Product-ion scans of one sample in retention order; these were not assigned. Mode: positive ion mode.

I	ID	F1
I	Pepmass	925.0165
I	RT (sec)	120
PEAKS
677.973	53
789.994	101
922.010	999
923.012	374
$$$$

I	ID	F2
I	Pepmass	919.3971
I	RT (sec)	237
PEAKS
318.148	430
507.224	590
565.970	430
677.978	694
789.995	600
919.402	999
$$$$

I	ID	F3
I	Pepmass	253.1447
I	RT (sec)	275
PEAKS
209.094	22
210.102	58
237.113	348
238.118	110
239.121	11
241.084	33
242.085	10
253.144	999
$$$$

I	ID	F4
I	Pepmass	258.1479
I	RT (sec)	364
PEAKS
132.040	44
146.058	76
156.075	37
159.066	61
160.074	44
170.057	40
172.074	127
174.052	60
183.064	160
184.074	292
185.079	90
187.059	45
198.090	356
199.098	70
200.098	39
212.107	106
240.135	37
258.148	999
$$$$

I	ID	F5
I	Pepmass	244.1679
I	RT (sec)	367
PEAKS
130.064	49
159.066	504
160.072	75
172.074	269
173.086	69
184.075	61
186.090	48
242.152	131
244.168	999
$$$$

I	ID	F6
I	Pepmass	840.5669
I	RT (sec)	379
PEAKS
355.262	54
356.266	117
357.268	64
373.275	31
374.277	48
431.277	999
432.280	349
433.283	49
449.285	54
840.567	107
$$$$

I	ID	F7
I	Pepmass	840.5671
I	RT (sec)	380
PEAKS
355.261	66
356.266	135
357.267	38
373.269	36
374.273	53
375.276	41
428.326	37
431.277	999
432.280	267
433.282	57
449.286	61
819.595	56
840.567	208
$$$$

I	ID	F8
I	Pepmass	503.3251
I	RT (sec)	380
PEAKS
244.169	999
245.172	165
260.163	617
261.166	123
$$$$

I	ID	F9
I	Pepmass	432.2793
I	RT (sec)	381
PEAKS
431.276	999
432.280	312
$$$$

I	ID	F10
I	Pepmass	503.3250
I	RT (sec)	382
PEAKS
244.169	999
245.171	195
260.163	608
261.166	121
$$$$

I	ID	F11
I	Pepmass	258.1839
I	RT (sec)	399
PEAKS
130.063	48
146.060	42
147.068	40
159.067	269
160.072	17
168.079	20
172.076	134
173.081	130
174.086	19
175.061	293
176.066	30
184.073	62
185.083	24
188.068	61
189.075	31
198.089	17
256.169	81
258.184	999
$$$$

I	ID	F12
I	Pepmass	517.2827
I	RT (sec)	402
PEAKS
256.169	38
258.186	719
259.188	134
260.165	999
261.168	106
$$$$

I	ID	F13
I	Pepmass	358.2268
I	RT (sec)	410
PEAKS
237.137	29
251.150	20
314.175	17
316.192	22
342.196	168
343.199	107
344.203	44
358.227	999
$$$$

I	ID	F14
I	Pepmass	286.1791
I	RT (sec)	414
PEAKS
132.044	53
146.057	81
156.075	40
158.059	104
159.066	87
162.054	67
172.077	80
174.055	47
175.061	42
176.069	38
184.075	80
185.081	76
186.048	51
188.070	36
198.089	95
212.104	82
268.164	51
286.179	999
$$$$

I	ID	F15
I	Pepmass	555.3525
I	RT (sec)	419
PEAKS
173.082	52
184.077	46
198.094	37
270.183	662
271.186	195
286.178	999
287.182	240
$$$$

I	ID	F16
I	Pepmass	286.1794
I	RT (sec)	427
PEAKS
146.061	28
156.079	30
158.060	63
159.067	236
160.072	58
162.051	57
172.073	202
173.080	79
176.071	36
183.063	38
184.074	199
185.081	38
186.054	41
186.090	30
198.091	250
199.095	40
284.200	373
286.179	999
$$$$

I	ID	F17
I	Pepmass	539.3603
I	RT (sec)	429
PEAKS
270.185	999
271.187	152
272.200	153
$$$$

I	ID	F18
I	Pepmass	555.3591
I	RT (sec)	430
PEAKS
270.183	353
271.188	92
272.199	299
273.199	49
284.200	999
285.203	230
286.182	106
$$$$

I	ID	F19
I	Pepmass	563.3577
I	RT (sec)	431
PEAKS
292.165	442
293.168	167
294.182	999
295.182	274
296.190	46
310.176	55
311.173	46
312.190	48
$$$$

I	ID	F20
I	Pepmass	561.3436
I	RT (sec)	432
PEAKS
271.188	32
272.200	999
273.203	208
288.195	700
289.197	154
292.163	70
294.181	148
$$$$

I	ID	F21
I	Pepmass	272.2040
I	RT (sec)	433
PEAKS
130.065	16
159.069	509
160.073	99
172.076	374
173.081	88
184.076	152
185.082	86
186.090	62
270.185	343
272.204	999
$$$$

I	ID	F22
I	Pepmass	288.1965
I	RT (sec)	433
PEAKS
130.065	16
144.044	40
158.060	48
159.068	342
160.071	70
162.055	119
163.058	12
172.076	131
173.081	26
175.063	35
186.091	159
187.093	28
188.071	14
200.106	19
214.123	21
242.152	12
270.184	25
288.197	999
$$$$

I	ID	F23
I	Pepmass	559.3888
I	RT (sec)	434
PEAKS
270.184	214
271.188	46
272.201	999
273.203	154
288.196	899
289.198	169
$$$$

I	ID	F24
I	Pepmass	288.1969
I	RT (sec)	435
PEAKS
130.063	11
144.045	18
158.060	20
159.068	346
160.071	35
162.055	69
172.076	71
173.081	19
175.063	22
186.091	89
187.093	13
200.106	14
214.121	16
288.197	999
$$$$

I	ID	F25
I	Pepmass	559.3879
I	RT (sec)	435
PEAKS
270.183	253
271.188	49
272.200	999
273.204	199
288.195	901
289.198	174
$$$$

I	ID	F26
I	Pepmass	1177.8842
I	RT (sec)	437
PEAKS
339.267	118
340.270	34
357.277	999
358.282	250
359.283	45
375.288	108
785.590	556
786.593	375
787.597	101
$$$$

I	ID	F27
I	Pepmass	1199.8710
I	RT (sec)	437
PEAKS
415.281	999
416.283	407
417.286	109
433.290	121
434.307	49
807.571	672
808.573	357
809.587	98
$$$$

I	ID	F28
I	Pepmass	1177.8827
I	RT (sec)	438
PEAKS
215.180	36
339.272	76
357.277	999
358.280	231
359.281	81
375.286	119
376.298	35
393.290	47
785.588	455
786.593	199
787.598	49
$$$$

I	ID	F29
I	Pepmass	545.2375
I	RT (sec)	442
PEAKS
260.166	30
270.184	32
271.186	51
272.200	999
273.202	208
274.206	59
288.194	284
289.200	62
517.247	40
$$$$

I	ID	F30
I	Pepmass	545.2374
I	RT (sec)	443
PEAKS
260.168	129
270.186	47
271.187	47
272.201	999
273.201	406
288.194	579
289.194	105
499.241	115
517.248	103
$$$$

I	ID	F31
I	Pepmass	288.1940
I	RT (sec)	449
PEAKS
147.064	55
158.057	110
159.067	414
160.072	48
162.054	112
172.076	137
173.083	80
174.084	68
175.062	125
186.089	112
286.177	76
286.218	351
288.194	999
$$$$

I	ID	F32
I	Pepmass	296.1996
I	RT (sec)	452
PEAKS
130.065	25
158.057	32
159.067	392
160.074	76
168.080	80
172.076	241
173.083	59
183.065	54
184.075	689
185.081	357
186.087	63
196.076	35
198.090	71
210.090	78
211.098	36
212.102	38
224.109	32
296.200	999
$$$$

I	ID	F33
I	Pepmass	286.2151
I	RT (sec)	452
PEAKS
146.061	60
159.067	263
160.075	45
162.050	46
172.077	153
173.072	38
174.089	48
175.061	97
176.065	38
184.075	87
186.051	74
186.090	60
198.087	60
284.198	111
286.216	999
$$$$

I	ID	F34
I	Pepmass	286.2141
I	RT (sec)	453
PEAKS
130.063	49
146.057	79
159.066	189
160.073	73
172.071	157
175.062	74
184.072	99
185.078	63
188.066	50
284.199	324
286.215	999
$$$$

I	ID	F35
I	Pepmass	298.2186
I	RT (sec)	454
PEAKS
130.064	16
158.060	31
159.069	502
160.073	112
172.076	478
173.082	203
174.086	16
184.074	51
185.082	31
186.090	85
198.091	51
199.097	26
200.105	30
296.199	39
298.218	999
$$$$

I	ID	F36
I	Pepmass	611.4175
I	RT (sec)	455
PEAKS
296.199	70
297.198	34
298.214	999
299.219	229
300.220	54
314.210	656
315.213	228
$$$$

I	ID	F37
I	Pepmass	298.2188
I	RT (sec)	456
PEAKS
158.059	33
159.069	479
160.073	96
172.076	419
173.081	140
184.074	41
185.081	17
186.090	56
198.091	41
199.097	23
200.105	22
296.199	19
298.218	999
$$$$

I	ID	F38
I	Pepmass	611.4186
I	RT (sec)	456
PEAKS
296.196	62
298.215	999
299.218	247
314.210	772
315.212	173
$$$$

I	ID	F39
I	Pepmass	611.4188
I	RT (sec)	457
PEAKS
159.065	51
296.199	86
298.216	999
299.220	260
300.223	47
314.211	923
315.214	218
316.218	44
$$$$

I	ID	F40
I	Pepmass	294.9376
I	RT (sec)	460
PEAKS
146.060	35
158.059	55
159.068	999
160.074	113
172.076	901
173.082	205
183.066	84
184.074	216
185.082	92
186.091	94
196.074	75
197.082	69
198.089	129
199.098	40
210.090	230
211.096	92
212.103	65
224.106	82
$$$$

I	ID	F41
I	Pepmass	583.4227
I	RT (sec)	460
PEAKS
284.201	143
285.206	40
286.215	639
287.220	185
296.200	124
297.206	55
298.217	999
299.220	202
300.225	54
314.208	87
$$$$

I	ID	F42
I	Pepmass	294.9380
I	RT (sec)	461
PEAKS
130.065	46
158.058	134
159.068	999
160.074	83
172.075	871
173.083	125
183.067	216
184.073	247
185.082	85
186.090	73
196.074	90
197.082	70
198.090	135
200.103	49
210.090	310
211.096	81
212.105	85
224.106	74
$$$$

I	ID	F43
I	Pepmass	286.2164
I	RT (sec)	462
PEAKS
130.065	12
146.059	15
147.064	10
158.061	12
159.067	120
160.073	34
172.076	85
173.082	48
175.061	108
176.068	19
184.077	50
185.083	37
186.089	28
188.070	42
198.087	12
199.096	9
284.201	109
286.216	999
$$$$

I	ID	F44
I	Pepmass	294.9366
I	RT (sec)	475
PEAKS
115.964	423
159.068	969
172.076	969
173.083	264
183.068	719
184.075	781
185.079	234
186.089	277
196.076	275
197.079	463
198.094	293
210.090	999
211.095	345
224.108	213
$$$$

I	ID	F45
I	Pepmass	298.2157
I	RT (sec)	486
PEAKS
158.058	17
159.067	108
160.074	28
168.080	24
170.061	12
172.075	90
173.079	24
184.076	164
185.081	178
186.088	90
187.092	11
198.091	40
199.096	25
200.105	10
228.134	13
296.198	15
298.216	999
$$$$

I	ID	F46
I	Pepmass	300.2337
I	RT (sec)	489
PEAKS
159.068	169
160.073	26
168.080	6
172.076	113
173.081	23
184.076	46
185.083	35
186.090	25
198.090	5
298.216	139
300.234	999
$$$$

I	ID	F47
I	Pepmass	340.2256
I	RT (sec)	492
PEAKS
158.059	96
159.068	136
160.082	58
172.074	62
177.043	65
183.065	95
184.074	134
185.080	95
186.056	127
186.083	57
188.066	81
196.074	91
197.080	82
198.090	144
199.089	61
214.087	55
238.120	102
340.225	999
$$$$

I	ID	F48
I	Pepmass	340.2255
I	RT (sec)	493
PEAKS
158.060	137
159.068	156
160.075	110
162.050	100
172.075	158
173.080	69
184.074	195
185.080	135
186.053	83
196.077	82
197.080	146
198.088	128
199.094	48
214.082	68
238.121	69
252.144	73
338.205	64
340.225	999
$$$$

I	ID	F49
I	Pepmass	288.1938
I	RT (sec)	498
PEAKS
147.070	49
175.060	217
176.068	71
186.052	147
188.067	96
200.069	49
214.084	50
286.177	189
288.193	999
$$$$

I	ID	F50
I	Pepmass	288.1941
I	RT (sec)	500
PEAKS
147.063	57
159.070	32
174.048	35
175.063	315
176.066	92
186.052	148
187.053	49
188.072	87
286.179	228
288.194	999
$$$$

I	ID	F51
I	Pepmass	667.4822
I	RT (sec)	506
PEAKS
172.074	57
324.229	233
325.232	181
326.246	999
327.249	242
328.250	61
342.240	814
343.244	212
344.248	52
$$$$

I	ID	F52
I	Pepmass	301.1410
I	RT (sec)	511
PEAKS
159.070	64
172.076	55
301.139	999
$$$$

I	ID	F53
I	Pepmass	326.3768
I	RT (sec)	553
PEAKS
159.066	100
172.074	104
184.073	72
185.080	49
185.210	68
186.221	166
187.227	41
214.119	48
326.377	999
$$$$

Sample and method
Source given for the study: Mus musculus
Mass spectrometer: maXis 4G
Material: microbial isolate extract
Data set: Subset of metabolome from diseased human lung for protocol example
